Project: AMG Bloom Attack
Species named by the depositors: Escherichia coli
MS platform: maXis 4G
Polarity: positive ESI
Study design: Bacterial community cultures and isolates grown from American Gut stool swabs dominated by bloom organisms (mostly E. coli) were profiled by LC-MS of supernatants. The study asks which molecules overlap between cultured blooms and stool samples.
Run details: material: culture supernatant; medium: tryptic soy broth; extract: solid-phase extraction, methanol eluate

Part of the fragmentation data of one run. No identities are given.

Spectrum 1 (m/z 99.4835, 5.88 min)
82.0070 7
86.9789 13
87.9942 9
96.9824 100
97.9700 10

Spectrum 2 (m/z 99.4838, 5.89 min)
78.9760 10
87.9780 55
96.9837 100

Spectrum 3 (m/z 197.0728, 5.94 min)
94.0358 13
96.9999 10
98.0347 17
112.0806 8
124.0768 18
136.0130 10
139.0336 9
141.0999 13
154.0127 8
154.0313 18
169.0861 22
180.0505 11
192.9068 9
197.0723 100

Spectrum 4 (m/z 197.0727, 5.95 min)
98.0285 4
99.0345 4
124.0751 11
125.9295 4
138.0260 5
142.1035 5
154.0281 4
154.8500 5
169.0860 18
171.9318 5
173.0765 8
180.0505 5
197.0728 100

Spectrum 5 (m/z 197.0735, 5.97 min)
79.0329 6
98.0314 4
123.0379 6
124.0731 5
137.0555 5
140.9579 4
141.0992 6
151.9409 5
154.0343 19
169.0859 5
170.0791 5
179.0458 6
180.0504 6
197.0755 100

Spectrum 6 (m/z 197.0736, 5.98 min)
115.9269 6
124.0757 13
138.0181 7
139.0481 6
140.8225 6
147.9774 5
154.0300 12
157.8918 7
165.0243 5
168.0280 6
169.0903 26
169.2185 6
183.9426 5
197.0736 100

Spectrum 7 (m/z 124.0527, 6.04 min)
83.0365 3
84.9372 2
106.0434 16
107.0299 3
115.9274 2
122.0629 1
124.0529 100

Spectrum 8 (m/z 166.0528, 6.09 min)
84.9352 8
95.9323 7
102.9390 7
109.0335 7
124.0525 68
125.0368 11
125.0536 10
131.0181 8
137.9747 9
148.0444 8
149.0280 7
154.0169 8
161.0231 10
166.0518 100

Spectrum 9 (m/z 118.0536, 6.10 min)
76.9126 15
94.9178 10
97.0089 4
102.9109 4
105.9858 5
107.9158 3
118.0540 100

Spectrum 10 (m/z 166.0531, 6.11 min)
84.0217 9
84.9321 17
99.0078 12
106.0076 10
109.0452 8
124.0538 100
125.0540 20
137.0661 10
139.0627 11
139.0836 22
143.9598 9
148.0493 17
149.0452 13
166.0553 78

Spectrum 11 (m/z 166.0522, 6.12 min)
84.0200 6
97.0480 5
103.0274 11
119.9202 6
120.0458 10
123.0572 5
124.0325 5
124.0534 73
125.0357 6
125.0505 8
125.9596 7
126.0420 10
148.0461 7
166.0554 100

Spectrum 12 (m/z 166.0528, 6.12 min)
84.9366 12
102.9410 19
120.0484 9
122.0532 8
124.0525 82
125.0372 16
138.0678 8
145.9883 10
147.0354 9
148.0398 9
166.0560 100

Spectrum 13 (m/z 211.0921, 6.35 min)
86.0735 15
97.0799 4
113.0005 3
127.0572 3
138.0931 11
149.0258 3
154.0333 3
155.1069 3
155.9284 3
183.1028 7
193.0942 3
195.0988 3
205.8681 3
211.0911 100

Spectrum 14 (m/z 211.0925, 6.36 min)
86.0752 20
87.0762 5
95.0605 5
98.0383 6
127.0556 3
132.0336 5
133.9830 3
138.0959 4
142.0282 3
167.1154 10
183.1054 11
184.1106 5
195.0416 4
211.0910 100

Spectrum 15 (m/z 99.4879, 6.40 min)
87.9840 30
88.0016 10
92.9241 5
96.9872 100

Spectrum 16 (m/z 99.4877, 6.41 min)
78.9790 23
87.9830 31
96.9869 100

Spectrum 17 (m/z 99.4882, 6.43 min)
87.9819 100
88.0024 17
96.9858 79

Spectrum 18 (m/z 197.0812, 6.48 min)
98.0362 8
125.0401 10
137.0660 8
141.0992 9
153.0204 8
153.9995 8
154.0306 7
163.0236 8
169.1035 11
175.9071 10
197.0835 100

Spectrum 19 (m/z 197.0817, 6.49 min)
118.9367 4
124.0832 6
125.9365 2
141.1053 7
141.9483 4
151.0207 6
153.0658 4
154.0347 15
169.0901 4
197.0818 100

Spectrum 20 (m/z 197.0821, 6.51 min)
112.0597 7
124.0795 6
127.0640 5
131.9150 5
141.0947 4
154.0449 8
154.9286 6
166.9308 4
169.0948 7
170.9234 5
172.9369 5
179.0372 6
197.0827 100

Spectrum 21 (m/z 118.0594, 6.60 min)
76.9168 11
84.9895 3
94.9254 5
96.9876 11
104.9094 3
106.9965 3
107.9177 4
114.9259 3
118.0584 100

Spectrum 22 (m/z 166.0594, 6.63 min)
84.9383 12
124.0580 61
125.0498 8
125.0672 11
125.9328 10
137.0451 12
139.0432 5
147.0572 8
148.0563 7
149.0343 10
166.0608 100

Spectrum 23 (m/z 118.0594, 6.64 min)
75.9295 4
76.9143 12
76.9268 6
92.9237 4
94.9219 10
97.9593 4
111.9326 3
112.9329 3
118.0576 100

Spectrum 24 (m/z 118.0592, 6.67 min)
92.9258 11
93.9349 4
94.9012 4
94.9182 8
96.9178 3
104.9106 4
118.0593 100

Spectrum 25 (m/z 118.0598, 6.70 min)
76.9150 11
94.9217 9
109.9893 6
118.0592 100

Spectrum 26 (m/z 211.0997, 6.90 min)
82.0460 7
86.0789 16
98.0398 6
114.0780 6
144.0384 7
153.0303 10
155.0429 5
155.1193 12
166.0874 5
169.0466 5
173.0557 5
183.1035 9
184.1094 8
211.0990 100

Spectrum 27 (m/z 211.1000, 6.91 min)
81.0138 3
84.0484 3
86.0777 22
98.0370 9
114.0688 5
125.0426 3
125.0753 3
138.0982 3
144.9902 3
168.0407 4
171.0132 6
183.1108 6
185.1292 5
211.0993 100

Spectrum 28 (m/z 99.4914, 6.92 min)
87.9823 24
96.9886 100

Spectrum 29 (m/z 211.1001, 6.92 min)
86.0779 19
98.0400 9
137.0418 5
148.9090 3
154.0447 5
167.0086 6
170.1561 3
181.1227 7
211.1018 100

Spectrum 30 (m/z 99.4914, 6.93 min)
78.9818 7
87.9853 19
96.9897 100

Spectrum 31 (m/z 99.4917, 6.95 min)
86.9850 8
87.9871 21
96.9902 100
97.9858 28

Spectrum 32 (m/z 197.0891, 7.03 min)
83.9122 5
98.0403 48
100.0595 10
143.9429 11
153.0356 6
154.0427 24
155.9012 6
169.1005 20
171.9358 13
180.0712 6
181.0442 13
197.0902 100

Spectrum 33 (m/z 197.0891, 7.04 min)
98.0424 6
110.0349 7
118.9173 7
124.0904 7
125.0460 8
141.1080 5
149.9312 4
152.0824 9
153.1095 7
169.0991 24
197.0873 100

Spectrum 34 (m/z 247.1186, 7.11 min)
107.9413 15
114.9358 10
120.0527 9
124.0635 100
135.9410 9
147.0296 9
148.0607 9
149.0698 15
151.9193 10
180.9517 12
189.0754 14
203.1042 10
207.9796 13
233.0481 10

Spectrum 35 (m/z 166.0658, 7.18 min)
83.0391 7
84.0276 15
107.0400 6
120.0588 7
122.0598 16
124.0633 100
125.0575 11
139.0377 5
148.0578 6
152.9305 8
161.9813 7
166.0657 95

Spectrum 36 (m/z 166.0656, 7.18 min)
85.0847 5
94.0437 4
107.0409 7
111.0607 5
120.0608 6
124.0632 83
125.0441 5
126.0483 6
135.0357 7
139.0972 16
148.0090 9
148.0570 13
149.0322 10
166.0673 100

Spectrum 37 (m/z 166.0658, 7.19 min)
96.0771 8
102.9277 6
107.0404 15
109.0288 6
120.0604 15
123.0337 5
123.0763 6
124.0368 11
124.0630 100
125.0502 13
126.0574 9
148.0615 7
150.0430 9
166.0663 83

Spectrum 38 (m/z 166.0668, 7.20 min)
97.0561 4
115.9414 5
124.0638 88
125.0323 6
125.0611 16
135.0830 7
139.0596 6
139.0950 6
143.9400 7
148.0583 4
149.0549 4
166.0663 100

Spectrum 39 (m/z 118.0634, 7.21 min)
76.9182 16
77.9179 4
94.9281 6
96.9263 10
96.9913 9
104.9235 8
118.0645 100

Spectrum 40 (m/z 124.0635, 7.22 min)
83.0443 1
106.0513 2
107.0370 1
115.9439 3
116.9375 1
116.9522 2
124.0632 100

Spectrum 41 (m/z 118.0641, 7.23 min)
75.9347 4
76.9201 8
94.9236 19
96.9882 13
110.9378 4
114.9573 8
118.0638 100

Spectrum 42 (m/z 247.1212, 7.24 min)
104.0259 8
120.0553 11
124.0635 100
135.9428 5
165.0782 17
182.9347 7
198.8722 8
204.0435 9
206.0987 7
213.1068 6
228.0806 5

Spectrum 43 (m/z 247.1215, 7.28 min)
120.0576 7
124.0640 100
125.0686 7
147.8232 6
148.0582 16
148.1944 6
165.0867 7
168.0508 22
189.0766 15
206.0654 8
217.8476 6
223.1041 10
229.0723 7
247.1226 9

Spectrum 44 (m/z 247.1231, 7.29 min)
103.0188 8
111.0714 10
123.9751 14
124.0649 100
125.0663 8
136.9465 10
164.0704 9
187.0903 8
217.0175 6
219.0418 9
221.1066 12
222.9220 7
235.8589 7
245.0823 6

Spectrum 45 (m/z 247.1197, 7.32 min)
99.0408 10
124.0637 100
125.0655 6
133.9501 9
149.0623 14
152.0845 13
158.0187 9
168.0169 9
168.9314 9
181.9483 11
182.0598 11
184.8550 11
190.0751 14
230.0978 9

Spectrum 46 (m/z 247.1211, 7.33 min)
121.0608 9
124.0637 100
125.0679 9
126.0694 25
134.9549 10
148.0586 19
165.0815 23
177.9403 9
181.9429 16
205.0798 9
206.0956 11
218.1041 8
229.1489 9
245.0911 9

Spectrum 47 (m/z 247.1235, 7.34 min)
80.0368 8
117.9390 9
124.0620 100
138.0681 6
148.0532 7
151.9555 9
153.9411 13
178.9659 10
189.0796 12
202.0868 9
221.1012 8
222.8987 7
222.9702 19
247.1206 9

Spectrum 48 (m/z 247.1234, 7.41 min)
107.9494 11
124.0630 100
125.0668 8
135.9475 8
145.9380 12
148.0618 8
163.0675 8
165.0894 8
166.0733 10
189.0772 8
206.0957 8
217.9769 7
235.8420 8
247.1225 8

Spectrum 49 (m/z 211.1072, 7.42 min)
86.0804 24
114.0780 9
117.9391 4
119.0647 3
139.0919 5
153.0977 4
153.1216 4
154.0479 7
167.0628 5
168.0482 9
185.1376 6
193.0942 4
194.0480 5
211.1076 100

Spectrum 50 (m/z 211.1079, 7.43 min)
86.0821 12
98.0441 19
99.0471 5
150.0412 5
152.0480 3
165.0746 6
168.0420 5
177.0723 3
195.0906 4
211.1060 100

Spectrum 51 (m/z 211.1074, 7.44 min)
86.0795 15
97.0775 6
98.0178 5
98.0447 8
126.1004 8
131.0503 8
138.1025 7
140.1158 7
151.0429 10
154.0519 7
183.1213 10
185.1281 8
192.0978 7
211.1100 100

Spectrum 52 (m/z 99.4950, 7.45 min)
78.9850 25
87.9893 45
88.0200 7
89.9355 14
92.9339 11
96.9929 100
97.0429 14

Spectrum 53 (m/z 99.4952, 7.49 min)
96.9935 100
97.4929 6
99.4943 42

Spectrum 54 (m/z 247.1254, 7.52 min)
84.0669 13
94.9244 9
121.0626 9
124.0653 100
125.0714 11
148.0600 8
162.0497 10
163.0746 8
166.0198 8
190.0782 12
201.0840 14
206.1267 9
233.0914 10
247.1253 20

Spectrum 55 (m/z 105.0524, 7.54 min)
74.9239 3
79.0437 10
103.0377 10
105.0527 100

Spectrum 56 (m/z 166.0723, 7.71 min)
83.0476 7
95.0458 7
103.0299 8
107.0386 6
107.9892 6
123.0769 6
124.0679 100
125.0309 12
125.0508 10
126.0528 6
137.0461 7
146.1056 8
148.0699 13
166.0730 77

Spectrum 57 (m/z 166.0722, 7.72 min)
84.0279 6
92.8933 4
107.0408 4
120.0607 7
124.0671 89
125.0671 20
138.0413 4
138.0838 4
147.0141 4
148.0634 16
154.9303 4
166.0715 100

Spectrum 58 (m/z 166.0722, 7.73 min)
84.0244 6
107.0388 10
120.0563 11
122.0608 7
124.0682 95
125.0511 15
125.0717 14
139.1017 6
148.0592 6
150.0810 6
153.9957 6
166.0716 100

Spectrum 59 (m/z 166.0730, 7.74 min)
84.0181 4
84.0493 4
111.0361 4
120.0579 6
121.0231 5
123.9478 5
124.0383 5
124.0680 89
125.0674 12
138.0695 5
145.0199 5
149.0319 5
151.9555 4
166.0735 100

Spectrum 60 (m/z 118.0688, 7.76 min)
75.9352 5
94.9299 12
118.0695 100

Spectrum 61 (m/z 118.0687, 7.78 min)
75.0559 10
75.9160 5
76.9221 17
94.9276 5
118.0678 100

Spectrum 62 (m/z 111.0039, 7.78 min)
78.9861 6
87.9915 16
88.9889 8
96.9951 100
97.9930 16
105.9985 52
106.9960 17
109.0011 10

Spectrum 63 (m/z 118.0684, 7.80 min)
75.0422 12
76.9216 16
78.9192 10
93.9521 8
94.9282 23
96.9950 10
118.0689 100

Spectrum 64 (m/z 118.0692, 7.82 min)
76.9188 9
104.9235 10
118.0676 100

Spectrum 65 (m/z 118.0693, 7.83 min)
94.9367 7
107.0071 9
114.9641 6
115.9370 5
118.0697 100

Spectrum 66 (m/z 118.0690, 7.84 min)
76.9219 20
94.9279 5
112.9354 7
114.9348 6
118.0703 100

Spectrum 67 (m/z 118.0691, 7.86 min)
76.9244 5
92.9361 6
93.9466 5
94.9298 4
112.9369 3
115.9486 6
118.0687 100

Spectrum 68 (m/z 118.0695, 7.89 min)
116.0704 7
118.0693 100

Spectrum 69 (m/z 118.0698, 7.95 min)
74.9293 9
76.8970 9
76.9218 6
92.9318 5
93.9459 7
94.9308 21
118.0706 100

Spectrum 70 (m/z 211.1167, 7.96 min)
86.0486 8
86.0852 41
87.0811 9
92.0040 9
98.0470 7
114.0798 7
141.9671 8
148.0217 7
151.9662 7
152.0793 11
168.1489 9
171.0382 9
183.1254 14
211.1157 100

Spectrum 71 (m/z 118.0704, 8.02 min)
76.9203 4
91.9512 7
93.9414 6
94.9352 17
118.0718 100

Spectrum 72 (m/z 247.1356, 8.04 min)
80.9348 8
107.0470 10
107.9535 5
124.0438 15
124.0694 100
125.0703 18
131.0519 10
135.9529 10
148.0630 10
186.0547 15
189.0944 30
190.0772 6
205.0499 8
206.0622 7

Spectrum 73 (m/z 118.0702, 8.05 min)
76.9233 13
91.0441 6
94.9292 8
113.0102 9
118.0698 100

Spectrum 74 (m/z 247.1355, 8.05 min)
109.9652 8
115.0417 7
123.0728 8
124.0691 100
125.0592 7
132.9521 7
148.0201 11
148.0656 22
149.9068 7
165.0910 13
182.9446 9
183.9412 8
199.9612 8
207.1205 11

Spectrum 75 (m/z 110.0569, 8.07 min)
87.9936 39
96.9958 100
97.9933 22
106.0010 62
106.9971 33
110.0572 100

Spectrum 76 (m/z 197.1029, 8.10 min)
95.0435 11
116.9559 6
135.0629 15
135.0974 9
153.0274 6
169.1147 7
172.0720 8
197.1027 100

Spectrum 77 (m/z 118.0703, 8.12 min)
76.9216 21
93.9445 9
95.9301 8
96.9348 4
118.0705 100

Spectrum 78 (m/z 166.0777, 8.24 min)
83.0521 7
84.0353 6
96.0645 5
109.0271 4
124.0713 100
125.0706 11
127.0372 4
149.0582 6
166.0793 82

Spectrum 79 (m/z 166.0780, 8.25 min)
84.0349 10
85.0348 3
123.0766 2
124.0706 54
125.0564 8
125.0781 4
131.0318 3
149.0731 4
166.0778 100

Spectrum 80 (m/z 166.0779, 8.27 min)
84.0329 6
107.0448 5
124.0491 6
124.0720 100
125.0394 5
125.0646 15
166.0778 67

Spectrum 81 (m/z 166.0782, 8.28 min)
80.9369 5
83.0489 4
84.0350 15
109.0536 5
120.9513 4
123.0786 4
124.0717 66
125.0679 16
137.0914 4
139.9510 4
142.1876 4
148.0693 19
150.0255 3
166.0766 100

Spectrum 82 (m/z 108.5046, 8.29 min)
97.0007 100
105.9970 32

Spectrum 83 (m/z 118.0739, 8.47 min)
76.9193 14
94.9340 14
104.9317 18
118.0739 100

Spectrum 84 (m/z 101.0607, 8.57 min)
97.9984 14
101.0603 100

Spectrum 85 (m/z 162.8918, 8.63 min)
76.9234 30
107.0589 31
114.9360 30
122.0569 31
122.0747 31
123.0507 40
123.0883 48
133.0579 36
135.0808 70
136.0363 46
139.9505 34
141.0484 36
147.0624 100
147.0812 30

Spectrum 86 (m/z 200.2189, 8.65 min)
80.9407 7
98.0511 7
114.9425 8
130.9424 9
133.9334 5
137.0564 7
157.9656 8
162.8944 12
170.9469 6
174.9729 4
184.1184 8
196.9523 7
200.2169 100

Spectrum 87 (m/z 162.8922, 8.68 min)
102.9495 44
114.9440 33
117.9718 83
121.0695 75
124.0756 81
132.9592 50
133.0569 38
134.0834 100
134.1096 23
137.9760 48
148.0723 33
151.9686 60
153.9470 35

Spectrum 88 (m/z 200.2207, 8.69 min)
125.1181 16
130.0721 7
130.9033 7
133.0544 10
158.9619 13
159.0689 10
162.0759 7
166.9657 6
171.0799 7
179.9638 8
181.0817 7
182.1093 8
193.9870 6
200.2214 100

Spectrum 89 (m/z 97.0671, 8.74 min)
97.0219 12
97.0666 100
97.1892 5

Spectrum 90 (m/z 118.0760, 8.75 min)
77.9130 9
94.9356 18
118.0758 100

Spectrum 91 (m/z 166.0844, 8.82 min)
120.0803 5
124.0764 100
125.0761 11
139.1121 6
148.0709 7
166.0842 97
